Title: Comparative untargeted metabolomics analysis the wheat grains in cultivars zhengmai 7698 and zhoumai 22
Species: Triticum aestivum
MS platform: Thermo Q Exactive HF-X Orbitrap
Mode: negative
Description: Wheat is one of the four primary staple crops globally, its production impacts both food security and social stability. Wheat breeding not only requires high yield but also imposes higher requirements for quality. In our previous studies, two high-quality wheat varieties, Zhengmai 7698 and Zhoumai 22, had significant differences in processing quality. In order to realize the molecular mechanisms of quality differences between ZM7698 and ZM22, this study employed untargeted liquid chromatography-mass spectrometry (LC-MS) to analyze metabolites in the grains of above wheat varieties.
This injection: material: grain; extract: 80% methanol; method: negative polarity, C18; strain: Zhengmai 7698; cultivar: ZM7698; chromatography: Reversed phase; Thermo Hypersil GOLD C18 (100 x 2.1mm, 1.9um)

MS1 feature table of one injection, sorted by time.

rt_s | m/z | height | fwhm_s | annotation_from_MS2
562 | 480.3098 | 2.9e7 | 6 |
562 | 575.2606 | 2.2e7 | 6 |
563 | 540.3310 | 7.5e7 | 6 |
563 | 110.9746 | 4.5e7 | 12 |
563 | 821.5431 | 2.5e7 | 13 |
563 | 255.2329 | 2.3e7 | 7 |
563 | 537.3283 | 2.1e7 | 5 |
563 | 608.3187 | 9.2e6 | 6 |
563 | 378.9185 | 8.4e6 | 21 |
564 | 433.2362 | 3.4e7 | 6 | C21H38O7P-
564 | 607.4221 | 1.5e7 | 9 |
566 | 112.9844 | 5.4e7 | 11 |
566 | 445.3689 | 3.9e7 | 9 |
569 | 271.2280 | 9.8e7 | 5 |
569 | 112.9844 | 5.4e7 | 2 |
569 | 339.2153 | 2.1e7 | 5 |
570 | 277.2173 | 6.4e7 | 5 |
570 | 345.2047 | 2.9e7 | 4 |
570 | 381.3375 | 2.5e7 | 11 |
573 | 478.2941 | 2.6e7 | 5 |
574 | 483.2729 | 3.2e7 | 6 |
575 | 566.3466 | 2.6e7 | 5 |
575 | 506.3253 | 9.9e6 | 5 |
576 | 555.2844 | 1.2e7 | 5 |
576 | 608.3186 | 7.1e7 | 6 |
576 | 1035.6635 | 2.6e7 | 4 |
576 | 563.3437 | 1.3e7 | 5 |
576 | 812.2812 | 1.1e7 | 8 |
577 | 540.3310 | 6.0e8 | 5 |
577 | 480.3097 | 3.1e8 | 5 |
577 | 255.2328 | 2.9e7 | 6 |
577 | 676.3060 | 2.8e7 | 7 |
577 | 744.2938 | 1.6e7 | 8 |
577 | 1103.6507 | 9.0e6 | 4 |
578 | 281.2485 | 1.1e7 | 7 |
579 | 337.2056 | 1.7e7 | 4 |
579 | 941.6120 | 1.0e7 | 11 |
580 | 112.9844 | 4.8e7 | 2 |
580 | 375.2753 | 1.4e7 | 4 |
584 | 1053.5986 | 1.1e7 | 20 |
585 | 112.9844 | 5.3e7 | 12 |
586 | 571.2893 | 7.3e7 | 5 |
586 | 639.2769 | 9.0e6 | 5 |
590 | 985.6110 | 1.0e8 | 6 |
590 | 253.2172 | 7.0e7 | 5 |
590 | 939.6059 | 5.1e7 | 6 |
590 | 441.3010 | 1.0e7 | 4 |
591 | 566.3466 | 6.4e7 | 6 |
591 | 506.3251 | 3.6e7 | 6 |
591 | 392.3171 | 2.1e7 | 5 |
591 | 426.3014 | 8.5e6 | 4 |
591 | 375.2752 | 1.7e8 | 5 |
591 | 415.2256 | 5.7e7 | 6 |
591 | 714.5086 | 4.4e7 | 7 |
591 | 770.6157 | 2.1e7 | 8 |
591 | 343.2853 | 1.9e7 | 5 |
591 | 255.2328 | 1.9e7 | 8 |
591 | 365.2463 | 1.2e7 | 6 |
591 | 337.3113 | 9.2e6 | 5 |
591 | 311.2592 | 8.9e6 | 5 |
592 | 828.5755 | 2.0e7 | 9 |
592 | 473.3276 | 9.5e6 | 5 |
592 | 816.6215 | 9.0e6 | 8 |
593 | 483.2730 | 4.4e8 | 5 |
593 | 409.2361 | 2.4e7 | 6 |
593 | 110.9746 | 7.7e7 | 6 |
593 | 478.2941 | 3.4e7 | 6 |
593 | 455.3168 | 1.5e7 | 5 |
593 | 551.2606 | 1.3e7 | 6 |
594 | 588.8980 | 3.1e7 | 22 |
594 | 381.2317 | 1.7e7 | 6 |
595 | 285.2435 | 1.9e7 | 5 |
596 | 520.9103 | 3.8e7 | 22 |
596 | 656.8856 | 2.0e7 | 21 |
596 | 724.8732 | 1.2e7 | 21 |
596 | 165.0400 | 8.5e6 | 8 |
596 | 110.9746 | 8.4e7 | 5 |
596 | 112.9844 | 5.3e7 | 5 |
597 | 241.2172 | 5.3e7 | 4 |
597 | 384.9354 | 4.6e7 | 23 |
597 | 452.9230 | 4.0e7 | 22 |
599 | 687.1581 | 1.1e7 | 9 |
600 | 619.1705 | 1.3e7 | 9 |
600 | 485.2828 | 2.2e8 | 6 |
600 | 325.2384 | 1.8e7 | 5 |
601 | 279.2329 | 1.4e9 | 5 |
601 | 581.4555 | 6.0e7 | 5 |
601 | 551.1829 | 2.5e7 | 8 |
601 | 799.5586 | 1.5e7 | 8 |
601 | 409.1909 | 8.6e6 | 8 |
601 | 347.2203 | 2.3e8 | 6 |
601 | 415.2079 | 5.5e7 | 6 |
601 | 483.1954 | 3.6e7 | 7 |
601 | 649.4431 | 3.0e7 | 4 |
601 | 581.5265 | 2.5e7 | 10 |
601 | 717.4306 | 2.2e7 | 5 |
601 | 785.4181 | 1.5e7 | 5 |
601 | 951.6653 | 9.9e6 | 4 |
603 | 441.3011 | 2.6e7 | 5 |
608 | 112.9845 | 5.9e7 | 5 |
608 | 597.3052 | 1.3e7 | 6 |
610 | 112.9845 | 6.0e7 | 2 |
611 | 369.2801 | 8.5e6 | 5 |
614 | 112.9845 | 6.1e7 | 6 |
614 | 452.9231 | 4.0e7 | 17 |
614 | 588.8983 | 3.0e7 | 16 |
614 | 656.8858 | 1.8e7 | 16 |
615 | 520.9105 | 3.5e7 | 17 |
615 | 621.4379 | 1.9e7 | 10 |
616 | 509.2887 | 2.3e7 | 7 |
616 | 724.8735 | 1.2e7 | 15 |
619 | 112.9845 | 5.8e7 | 3 |
619 | 489.2778 | 1.6e7 | 6 |
619 | 283.1105 | 1.2e7 | 6 |
620 | 499.3643 | 1.3e7 | 5 |
620 | 782.4961 | 8.9e6 | 19 |
621 | 299.2592 | 1.3e7 | 5 |
623 | 459.1955 | 3.0e7 | 6 |
623 | 527.1827 | 2.3e7 | 8 |
623 | 419.3532 | 1.2e7 | 5 |
624 | 255.2329 | 2.7e8 | 5 |
624 | 323.2204 | 1.5e8 | 6 |
624 | 714.5088 | 1.1e8 | 18 |
624 | 533.4552 | 3.7e7 | 5 |
624 | 391.2081 | 3.6e7 | 6 |
624 | 601.4431 | 1.9e7 | 5 |
624 | 669.4303 | 1.7e7 | 5 |
624 | 737.4183 | 1.2e7 | 6 |
625 | 477.3950 | 9.0e6 | 11 |
626 | 431.3895 | 7.5e7 | 11 |
626 | 738.5088 | 6.5e7 | 14 |
626 | 595.1702 | 1.1e7 | 9 |
626 | 345.2799 | 1.3e7 | 5 |
628 | 112.9844 | 6.0e7 | 9 |
629 | 391.2256 | 3.4e7 | 7 |
630 | 355.3219 | 1.3e7 | 5 |
631 | 740.5225 | 2.0e7 | 16 |
631 | 403.3065 | 9.8e6 | 5 |
631 | 792.8608 | 9.6e6 | 7 |
633 | 165.0400 | 1.4e7 | 6 |
634 | 473.2827 | 9.1e7 | 7 |
634 | 568.3622 | 1.1e7 | 6 | LPC 18:0, C26H54NO7P [M+HCOO]-
636 | 281.2486 | 1.9e8 | 9 |
637 | 349.2360 | 8.1e7 | 5 |
637 | 417.2235 | 2.3e7 | 5 |
637 | 485.2110 | 2.1e7 | 6 |
637 | 553.1986 | 1.9e7 | 6 |
637 | 621.1860 | 1.2e7 | 6 |
637 | 585.4868 | 9.1e6 | 4 |
637 | 689.1736 | 8.6e6 | 7 |
639 | 824.5458 | 1.6e7 | 17 |
641 | 112.9844 | 6.1e7 | 9 |
641 | 415.3219 | 1.9e7 | 5 |
642 | 269.2487 | 1.1e7 | 4 |
643 | 403.3066 | 8.2e7 | 5 |
643 | 716.5689 | 8.5e6 | 8 |
652 | 112.9844 | 6.1e7 | 6 |
656 | 403.3581 | 5.6e8 | 5 |
656 | 449.3637 | 6.7e7 | 5 |
656 | 452.9229 | 5.2e7 | 44 |
656 | 520.9103 | 5.2e7 | 41 |
656 | 588.8980 | 4.6e7 | 39 |
656 | 656.8856 | 3.0e7 | 36 |
656 | 724.8732 | 2.2e7 | 35 |
656 | 115.9196 | 1.9e7 | 2 |
656 | 792.8607 | 1.4e7 | 34 |
656 | 807.7242 | 1.3e7 | 4 |
656 | 831.5037 | 1.2e7 | 12 | PI 34:3, C43H77O13P [M-H]-
656 | 860.8480 | 8.9e6 | 34 |
657 | 738.5088 | 2.6e8 | 8 |
657 | 316.9478 | 8.6e7 | 59 |
657 | 112.9844 | 6.4e7 | 3 |
657 | 384.9355 | 5.9e7 | 56 |
657 | 180.9723 | 2.6e7 | 110 |
657 | 130.9431 | 1.6e7 | 26 |
657 | 248.9604 | 6.7e7 | 108 |
657 | 459.4208 | 2.9e7 | 7 |
657 | 116.9273 | 1.3e7 | 53 |
658 | 397.3111 | 1.0e7 | 4 |
658 | 115.9195 | 2.0e7 | 22 |
660 | 112.9844 | 6.1e7 | 9 |
660 | 806.4960 | 1.7e7 | 14 |
662 | 425.3063 | 1.2e7 | 5 | C28H41O3-
664 | 962.6143 | 1.2e7 | 8 |
664 | 915.6057 | 1.1e7 | 8 |
665 | 347.2954 | 2.1e7 | 5 |
666 | 961.6109 | 2.1e7 | 8 |
667 | 712.5376 | 3.5e7 | 7 |
667 | 223.0280 | 1.4e7 | 9 |
667 | 758.5428 | 1.2e7 | 7 |
670 | 383.3532 | 1.5e7 | 6 |
671 | 327.2905 | 2.7e7 | 5 |
671 | 983.5953 | 1.1e7 | 6 |
672 | 112.9844 | 5.6e7 | 6 |
674 | 373.3112 | 3.2e7 | 5 |
675 | 823.5587 | 5.9e7 | 8 |
675 | 279.2329 | 1.5e7 | 11 |
676 | 283.2643 | 5.5e7 | 5 |
676 | 351.2517 | 3.0e7 | 5 |
676 | 695.4664 | 9.2e6 | 10 |
678 | 417.3375 | 1.0e7 | 5 |
680 | 745.5033 | 1.0e7 | 13 |
680 | 695.5104 | 1.0e7 | 5 |
683 | 609.5580 | 1.8e7 | 9 |
684 | 802.5613 | 5.5e7 | 19 |
686 | 158.9777 | 1.8e7 | 25 |
686 | 742.5394 | 1.2e7 | 19 |
687 | 582.8811 | 9.1e6 | 11 |
688 | 514.8933 | 1.2e7 | 12 |
689 | 578.5158 | 9.5e6 | 7 |
690 | 378.9185 | 3.0e7 | 17 |
690 | 446.9060 | 1.6e7 | 14 |
690 | 110.9746 | 1.6e7 | 13 |
692 | 116.9274 | 1.2e7 | 25 |
693 | 576.8641 | 1.7e7 | 14 |
693 | 130.9431 | 1.0e7 | 30 |
693 | 644.8518 | 8.8e6 | 12 |
694 | 115.9196 | 1.5e7 | 15 |
696 | 508.8763 | 2.6e7 | 21 |
697 | 706.8224 | 9.4e6 | 19 |
700 | 714.5534 | 8.1e7 | 9 | C40H77NO9 [M-H]-
700 | 570.8471 | 3.8e7 | 18 |
700 | 760.5588 | 3.4e7 | 9 |
700 | 638.8348 | 2.1e7 | 19 |
700 | 740.5237 | 1.8e7 | 25 |
700 | 750.5299 | 9.9e6 | 8 |
700 | 768.7929 | 9.5e6 | 16 |
700 | 133.0172 | 9.0e6 | 14 |
703 | 700.8054 | 1.7e7 | 15 |
704 | 502.8597 | 4.6e7 | 16 |
704 | 146.9966 | 2.4e7 | 28 |
704 | 564.8301 | 1.6e7 | 14 |
704 | 133.0172 | 9.2e6 | 2 |
705 | 434.8720 | 6.1e7 | 16 |
705 | 857.5193 | 2.4e7 | 21 |
705 | 632.8178 | 2.3e7 | 15 |
705 | 160.9760 | 6.5e7 | 24 |
707 | 804.5761 | 1.4e7 | 12 |
711 | 160.8413 | 2.6e7 | 3 |
712 | 240.9336 | 2.2e7 | 6 |
712 | 370.8918 | 1.0e7 | 6 |
712 | 110.9746 | 1.3e8 | 5 |
712 | 164.9265 | 5.0e7 | 7 |
712 | 294.8853 | 2.8e7 | 7 |
712 | 164.8354 | 9.7e6 | 4 |
712 | 191.9457 | 9.1e6 | 5 |
712 | 126.8799 | 9.0e6 | 8 |
716 | 112.9845 | 2.0e7 | 20 |
